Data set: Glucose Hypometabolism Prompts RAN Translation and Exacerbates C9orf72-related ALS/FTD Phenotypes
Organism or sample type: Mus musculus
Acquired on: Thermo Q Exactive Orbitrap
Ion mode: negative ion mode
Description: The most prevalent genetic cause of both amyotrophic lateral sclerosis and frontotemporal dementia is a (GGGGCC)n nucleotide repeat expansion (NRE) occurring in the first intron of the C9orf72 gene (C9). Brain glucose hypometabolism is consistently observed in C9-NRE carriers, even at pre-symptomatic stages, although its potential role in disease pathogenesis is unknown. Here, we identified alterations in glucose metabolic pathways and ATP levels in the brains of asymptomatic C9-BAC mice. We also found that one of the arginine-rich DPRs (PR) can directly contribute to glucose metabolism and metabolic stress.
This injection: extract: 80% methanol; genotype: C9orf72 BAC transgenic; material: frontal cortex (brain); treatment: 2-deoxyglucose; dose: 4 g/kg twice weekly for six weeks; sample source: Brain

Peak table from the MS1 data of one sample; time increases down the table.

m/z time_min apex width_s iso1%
98.025 11.38 2.4e5 49 -
634.153 11.38 2.1e5 9 -
663.131 11.38 1.3e5 11 -
100.040 11.38 1.3e5 8 -
368.055 11.40 3.3e5 25 37
238.020 11.40 2.2e5 11 -
255.233 11.40 1.9e5 45 -
563.182 11.40 1.2e5 19 -
392.051 11.40 9.1e4 12 -
257.028 11.40 8.2e4 14 -
236.005 11.40 6.9e4 9 -
650.214 11.40 6.9e4 15 -
378.104 11.40 6.3e4 6 -
113.055 11.40 6.1e4 7 -
83.025 11.40 2.8e4 12 -
487.099 11.42 2.5e5 11 20
142.051 11.42 2.3e5 55 -
391.032 11.42 1.7e5 13 -
156.066 11.42 7.4e4 35 -
304.061 11.42 7.1e4 31 -
503.161 11.42 6.7e4 8 -
127.897 11.42 6.4e4 8 -
393.048 11.44 2.8e5 21 -
330.044 11.44 2.1e5 6 -
126.019 11.44 1.2e5 34 -
136.040 11.44 8.3e4 37 -
301.065 11.46 2.6e5 8 -
356.975 11.46 1.6e5 9 -
265.020 11.46 1.1e5 16 -
115.076 11.46 9.8e4 9 -
101.061 11.46 8.3e4 12 -
193.024 11.46 7.6e4 30 -
390.035 11.46 6.3e4 6 -
149.024 11.46 4.6e4 5 -
463.049 11.46 2.4e4 5 -
190.007 11.48 8.1e4 18 -
557.079 11.48 8.0e4 12 -
337.078 11.48 5.3e4 9 -
72.993 11.48 5.2e4 7 -
235.057 11.48 2.9e4 9 -
362.077 11.49 3.3e5 8 -
132.022 11.49 2.0e5 11 -
122.025 11.49 2.0e5 9 -
417.044 11.49 1.8e5 8 -
620.137 11.49 1.6e5 8 -
433.109 11.49 1.5e5 8 -
316.048 11.49 1.2e5 5 -
162.020 11.49 1.0e5 44 -
442.971 11.49 7.5e4 9 -
306.047 11.49 7.3e4 9 -
442.056 11.49 6.3e4 5 -
383.551 11.49 6.2e4 11 -
636.199 11.49 6.1e4 7 -
441.051 11.49 6.0e4 8 -
147.020 11.49 5.9e4 38 -
175.059 11.49 5.1e4 7 -
71.014 11.51 2.3e5 17 -
295.002 11.51 2.0e5 9 -
278.034 11.51 1.4e5 27 -
133.014 11.51 8.9e4 41 -
428.040 11.51 7.4e4 6 -
343.117 11.51 5.3e4 8 -
199.170 11.51 3.2e4 8 -
280.020 11.51 2.8e4 13 -
302.099 11.53 3.0e5 18 -
766.107 11.53 2.6e5 18 30
372.980 11.53 1.5e5 11 -
144.030 11.53 1.0e5 36 -
210.033 11.53 9.1e4 30 -
220.028 11.53 7.7e4 6 -
141.030 11.53 7.7e4 34 -
230.007 11.53 7.3e4 11 -
139.015 11.53 6.7e4 20 -
429.057 11.53 6.4e4 12 -
320.079 11.53 6.1e4 6 -
294.006 11.53 3.2e4 8 -
112.015 11.53 3.0e4 35 -
214.033 11.55 3.3e5 14 -
239.064 11.55 3.1e5 14 -
179.049 11.55 2.0e5 9 -
131.823 11.55 1.8e5 11 -
265.067 11.55 1.6e5 7 -
154.012 11.55 1.4e5 14 -
440.051 11.55 1.3e5 8 -
132.239 11.55 1.2e5 7 -
141.019 11.55 1.1e5 20 -
275.088 11.55 1.0e5 7 -
110.989 11.55 9.5e4 11 -
377.997 11.55 9.5e4 7 -
267.072 11.55 9.2e4 12 -
159.030 11.55 7.6e4 25 -
247.970 11.55 6.1e4 17 -
121.039 11.55 5.6e4 8 -
371.984 11.55 2.4e4 7 -
266.004 11.57 3.7e5 11 -
346.984 11.57 3.7e5 12 -
369.070 11.57 1.8e5 9 -
333.004 11.57 1.3e5 11 -
394.098 11.57 1.2e5 13 -
110.981 11.57 1.1e5 8 -
390.070 11.57 1.0e5 9 -
312.093 11.57 1.0e5 6 -
229.998 11.57 9.9e4 12 -
251.052 11.57 9.2e4 25 -
460.025 11.57 6.9e4 8 -
110.954 11.57 6.7e4 6 -
250.144 11.57 6.4e4 23 -
353.004 11.57 6.3e4 7 -
208.962 11.57 6.0e4 12 -
422.955 11.57 5.9e4 6 -
111.015 11.57 4.6e4 5 -
452.134 11.57 3.2e4 9 -
131.046 11.57 3.0e4 19 -
174.077 11.57 2.9e4 9 -
261.059 11.57 2.5e4 12 -
116.035 11.59 3.8e5 202 -
258.038 11.59 3.1e5 12 -
299.034 11.59 2.8e5 8 -
386.097 11.59 2.4e5 7 -
264.934 11.59 2.0e5 7 -
310.963 11.59 1.7e5 13 -
189.962 11.59 1.7e5 9 -
377.011 11.59 1.6e5 8 -
285.979 11.59 1.5e5 7 -
125.024 11.59 1.4e5 26 -
366.108 11.59 1.3e5 8 -
356.952 11.59 1.1e5 7 -
399.009 11.59 1.0e5 7 -
244.959 11.59 8.3e4 8 -
221.066 11.59 7.8e4 30 -
229.083 11.59 7.8e4 14 -
360.922 11.59 7.4e4 9 -
171.139 11.59 7.3e4 9 -
531.123 11.59 6.9e4 8 -
210.910 11.59 6.4e4 8 -
222.062 11.59 6.4e4 11 -
242.015 11.59 5.7e4 9 -
138.056 11.59 3.4e4 23 -
372.060 11.59 3.0e4 8 -
329.976 11.59 2.9e4 9 -
399.979 11.59 2.6e4 6 -
342.911 11.61 3.3e5 8 -
379.068 11.61 2.9e5 15 19
231.135 11.61 2.6e5 12 -
314.994 11.61 1.6e5 7 -
300.997 11.61 1.5e5 11 -
369.026 11.61 1.4e5 10 -
283.943 11.61 1.3e5 9 -
232.082 11.61 1.3e5 11 -
376.926 11.61 1.2e5 7 -
322.000 11.61 1.2e5 9 -
426.986 11.61 1.2e5 9 -
269.088 11.61 1.1e5 14 -
334.970 11.61 1.0e5 7 -
300.955 11.61 7.4e4 6 -
122.033 11.61 7.0e4 20 -
165.067 11.61 6.4e4 31 -
268.936 11.61 6.3e4 8 -
298.038 11.61 6.1e4 6 -
185.082 11.61 5.5e4 23 -
115.023 11.61 5.0e4 13 -
132.052 11.61 4.1e4 8 -
344.968 11.63 1.6e5 11 -
259.056 11.63 1.5e5 10 -
190.959 11.63 1.4e5 7 -
321.022 11.63 1.2e5 8 -
192.988 11.63 1.2e5 12 -
242.043 11.63 1.1e5 10 -
548.149 11.63 1.1e5 7 -
157.087 11.63 8.6e4 11 -
378.072 11.63 8.3e4 12 -
394.067 11.63 7.1e4 11 -
407.012 11.63 6.9e4 5 -
230.022 11.63 6.2e4 13 -
99.020 11.63 5.8e4 9 -
343.054 11.63 5.6e4 7 -
360.963 11.63 5.5e4 6 -
185.057 11.63 4.4e4 24 -
187.072 11.63 2.3e4 7 -
397.079 11.65 3.2e5 13 19
395.063 11.65 2.9e5 11 -
385.030 11.65 2.3e5 7 -
330.059 11.65 1.3e5 10 -
396.082 11.65 1.1e5 11 -
163.025 11.65 9.9e4 22 -
203.067 11.65 8.7e4 11 -
380.989 11.65 8.5e4 8 -
267.939 11.65 7.4e4 8 -
326.906 11.65 7.4e4 5 -
344.917 11.65 6.7e4 7 -
184.061 11.65 6.1e4 24 -
492.112 11.65 5.9e4 6 -
454.989 11.65 5.6e4 6 -
461.087 11.65 5.3e4 6 -
155.035 11.65 5.2e4 21 -
95.025 11.65 5.1e4 35 -
205.071 11.65 5.1e4 26 -
173.082 11.65 4.4e4 25 -
580.121 11.67 3.6e5 10 -
547.083 11.67 2.6e5 7 -
148.033 11.67 2.0e5 26 -
465.065 11.67 1.1e5 11 -
188.046 11.67 8.9e4 8 -
505.107 11.67 7.9e4 5 -
285.072 11.67 7.8e4 10 -
273.986 11.67 7.2e4 7 -
118.023 11.67 6.3e4 18 -
179.035 11.67 6.2e4 24 -
428.056 11.67 5.6e4 6 -
368.108 11.67 5.5e4 13 -
239.017 11.67 5.4e4 18 -
415.005 11.67 4.9e4 7 -
138.031 11.67 3.9e4 16 -
259.093 11.67 2.3e4 8 -
252.004 11.69 3.6e5 10 -
122.025 11.69 2.3e5 13 -
463.049 11.69 1.5e5 10 -
360.016 11.69 1.5e5 7 -
247.049 11.69 1.4e5 19 -
170.997 11.69 1.3e5 31 -
295.031 11.69 1.1e5 11 -
179.014 11.69 1.0e5 35 -
151.051 11.69 7.5e4 25 -
361.007 11.69 6.7e4 7 -
120.035 11.69 6.6e4 23 -
154.087 11.69 5.2e4 29 -
119.025 11.69 5.0e4 21 -
313.004 11.69 4.9e4 16 -
208.018 11.69 4.9e4 21 -
103.004 11.69 4.4e4 24 -
447.003 11.69 3.7e4 6 -
317.054 11.69 3.7e4 7 -
112.999 11.71 3.0e5 204 -
357.103 11.71 1.3e5 12 -
287.065 11.71 7.6e4 8 -
247.093 11.71 7.3e4 8 -
147.946 11.71 7.2e4 22 -
123.056 11.71 6.8e4 22 -
355.041 11.71 5.9e4 7 -
308.098 11.71 5.6e4 22 -
305.995 11.71 4.6e4 10 -
166.054 11.71 4.6e4 31 -
436.038 11.71 4.1e4 6 -
185.118 11.71 3.8e4 16 -
192.066 11.71 3.3e4 12 -
112.012 11.71 3.1e4 15 -
391.021 11.71 2.9e4 16 -
320.075 11.73 3.7e5 11 -
144.066 11.73 3.2e5 13 -
170.046 11.73 3.2e5 12 -
243.062 11.73 2.4e5 13 -
99.006 11.73 2.2e5 24 -
140.005 11.73 1.5e5 7 -
462.102 11.73 1.1e5 8 -
142.020 11.73 9.7e4 37 -
414.057 11.73 9.5e4 8 -
116.983 11.73 5.2e4 15 -
140.003 11.73 4.6e4 11 -
149.034 11.73 4.0e4 10 -
115.015 11.73 3.7e4 23 -
155.071 11.73 3.6e4 16 -
150.019 11.73 2.9e4 15 -
180.030 11.73 2.8e4 12 -
380.083 11.75 1.7e5 11 -
447.095 11.75 8.5e4 10 -
422.050 11.75 8.3e4 9 -
189.053 11.75 8.0e4 10 -
94.030 11.75 6.9e4 22 -
377.120 11.75 6.1e4 7 -
108.045 11.75 5.8e4 21 -
132.982 11.75 5.4e4 18 -
563.069 11.75 4.4e4 6 -
157.006 11.75 4.1e4 13 -
89.002 11.75 3.5e4 15 -
237.124 11.75 3.4e4 16 -
128.072 11.75 3.2e4 5 -
96.987 11.75 2.8e4 12 -
172.958 11.77 1.5e5 37 -
219.978 11.77 7.9e4 9 -
378.108 11.77 7.0e4 9 -
340.997 11.77 5.3e4 7 -
232.979 11.77 5.1e4 17 -
175.988 11.77 4.0e4 13 -
372.970 11.77 4.0e4 13 -
126.056 11.77 3.7e4 16 -
152.071 11.77 3.1e4 12 -
171.030 11.77 3.1e4 10 -
142.016 11.79 2.5e5 11 -
444.032 11.79 1.1e5 9 -
141.009 11.79 1.1e5 11 -
337.078 11.79 9.9e4 9 -
123.009 11.79 9.8e4 152 -
260.088 11.79 8.4e4 12 -
237.989 11.79 8.2e4 11 -
173.045 11.79 6.5e4 16 -
301.052 11.79 5.7e4 19 -
129.092 11.79 4.7e4 15 -
254.015 11.79 4.5e4 11 -
150.002 11.79 4.0e4 10 -
585.050 11.79 3.5e4 5 -
133.052 11.79 3.3e4 11 -
132.868 11.79 3.2e4 10 -
271.105 11.79 3.0e4 10 -
158.910 11.79 3.0e4 15 -
115.051 11.79 2.9e4 10 -
244.065 11.79 2.9e4 7 -
88.012 11.79 2.7e4 17 -
275.125 11.81 2.0e5 12 15
217.989 11.81 1.9e5 12 -
560.080 11.81 1.5e5 11 -
353.072 11.81 8.5e4 7 -
265.019 11.81 5.5e4 7 -
298.001 11.81 5.1e4 10 -
441.068 11.81 4.7e4 12 -
171.020 11.81 4.4e4 11 -
183.008 11.81 3.8e4 5 -
189.040 11.81 3.7e4 10 -
86.025 11.81 3.5e4 32 -
256.236 11.81 3.4e4 22 -
152.996 11.81 3.4e4 19 -
227.201 11.81 3.3e4 25 -
273.072 11.81 3.0e4 5 -
130.999 11.81 2.7e4 17 -
219.992 11.81 2.6e4 6 -
151.026 11.81 2.3e4 11 -
234.158 11.81 2.2e4 9 -
266.088 11.83 1.4e5 13 -
99.045 11.83 1.2e5 10 -
140.055 11.83 1.0e5 10 19
401.057 11.83 7.2e4 18 -
390.981 11.83 6.1e4 7 -
247.039 11.83 5.8e4 12 -
558.132 11.83 4.7e4 4 -
194.906 11.83 4.5e4 10 -
137.986 11.83 4.0e4 32 -
169.062 11.83 3.3e4 13 -
295.966 11.83 3.2e4 7 -
87.045 11.83 2.8e4 16 -
209.009 11.83 2.7e4 11 -
239.140 11.83 2.4e4 10 -
256.991 11.83 2.4e4 15 -
125.047 11.83 2.2e4 15 -
304.044 11.85 3.7e5 7 -
347.038 11.85 3.4e5 7 -
333.059 11.85 2.5e5 6 -
326.961 11.85 1.8e5 6 -
200.056 11.85 1.5e5 13 -
478.090 11.85 1.4e5 7 -
405.043 11.85 7.6e4 7 -
362.049 11.85 5.9e4 7 -
318.059 11.85 5.3e4 5 -
87.020 11.85 4.8e4 18 -
142.998 11.85 4.7e4 7 -
245.043 11.85 4.6e4 6 -
433.086 11.85 4.4e4 6 -
113.061 11.85 3.3e4 17 -
125.044 11.85 3.1e4 13 -
134.025 11.85 3.1e4 22 -
175.061 11.85 3.1e4 12 -
475.026 11.85 2.3e4 5 -
212.835 11.85 2.1e4 11 -
370.031 11.88 3.7e5 10 -
381.043 11.88 3.6e5 6 10
445.051 11.88 2.6e5 7 -
156.030 11.88 2.1e5 23 -
361.018 11.88 1.6e5 6 -
421.039 11.88 1.3e5 7 -
306.989 11.88 1.3e5 7 -
282.999 11.88 1.0e5 7 -
212.962 11.88 9.6e4 6 -
554.113 11.88 8.7e4 5 -
503.057 11.88 7.8e4 7 -
376.065 11.88 6.9e4 5 -
536.095 11.88 6.5e4 10 -
439.049 11.88 5.8e4 5 -
334.007 11.88 4.4e4 6 -
182.045 11.88 4.1e4 10 -
270.931 11.88 4.1e4 6 -
384.965 11.88 4.1e4 5 -
392.013 11.88 3.9e4 7 -
117.075 11.88 3.8e4 13 -
472.062 11.88 3.7e4 6 -
83.025 11.88 3.5e4 17 -
213.026 11.88 3.0e4 13 -
170.082 11.88 2.9e4 10 -
402.986 11.90 1.1e5 6 -
125.900 11.90 1.0e5 5 -
159.066 11.90 5.8e4 37 -
181.014 11.90 3.9e4 12 -
150.056 11.90 3.8e4 15 -
435.054 11.90 2.9e4 6 -
167.046 11.90 2.7e4 13 -
459.031 11.92 2.7e5 9 -
350.073 11.92 2.5e5 7 -
281.044 11.92 2.5e5 10 -
211.001 11.92 2.3e5 11 -
253.009 11.92 9.7e4 6 -
311.015 11.92 7.0e4 9 -
379.028 11.92 6.3e4 5 -
233.078 11.92 6.0e4 11 -
